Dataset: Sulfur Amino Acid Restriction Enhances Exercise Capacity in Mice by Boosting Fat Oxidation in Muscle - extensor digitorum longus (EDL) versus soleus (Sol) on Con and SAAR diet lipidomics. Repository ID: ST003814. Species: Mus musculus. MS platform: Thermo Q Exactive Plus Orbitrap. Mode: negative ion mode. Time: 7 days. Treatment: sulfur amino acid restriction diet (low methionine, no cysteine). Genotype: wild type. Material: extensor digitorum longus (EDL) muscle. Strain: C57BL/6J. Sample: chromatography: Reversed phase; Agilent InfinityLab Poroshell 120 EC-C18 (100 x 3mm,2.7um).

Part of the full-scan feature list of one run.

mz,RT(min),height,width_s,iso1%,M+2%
257.819,5.57,5.5e6,39,-,-
219.845,5.57,2.6e6,38,-,-
259.816,5.57,1.9e6,39,-,-
221.843,5.57,1.7e6,38,-,-
255.822,5.59,5.6e6,39,-,-
451.219,5.73,1.6e6,32,23,-
215.129,5.90,1.3e6,17,12,-
242.176,5.99,7.8e6,11,14,-
655.319,5.99,2.1e6,18,33,-
729.356,5.99,1.3e6,18,36,12
581.282,6.01,2.7e6,18,29,-
241.145,6.20,1.5e6,61,16,-
329.176,6.22,6.9e6,18,22,-
299.187,6.22,2.1e6,20,19,-
405.177,6.25,2.6e6,21,19,-
229.145,6.29,1.9e6,13,13,-
215.165,6.34,1.7e6,11,-,-
595.297,6.36,2.4e6,15,36,-
403.198,6.36,1.3e6,19,19,-
521.260,6.39,4.5e6,13,27,-
557.238,6.39,1.9e6,15,30,34
509.261,6.41,2.0e6,18,30,-
447.224,6.43,6.4e6,14,23,-
483.200,6.43,2.0e6,15,25,29
255.160,6.43,1.6e6,14,-,-
477.250,6.43,1.4e6,11,30,-
271.192,6.43,1.3e6,19,-,-
325.166,6.43,1.2e6,43,-,-
345.171,6.46,5.5e6,14,22,-
243.160,6.46,3.9e6,10,15,-
653.339,6.46,1.7e6,19,36,22
229.181,6.46,1.3e6,8,-,-
651.323,6.46,1.3e6,32,-,-
577.287,6.48,1.8e6,29,-,-
416.022,6.50,2.3e6,7,-,-
435.224,6.50,1.7e6,24,-,-
401.302,6.50,1.7e6,8,-,-
421.172,6.50,1.4e6,8,-,-
265.148,6.53,2.7e7,10,13,5
213.150,6.53,2.0e7,10,12,-
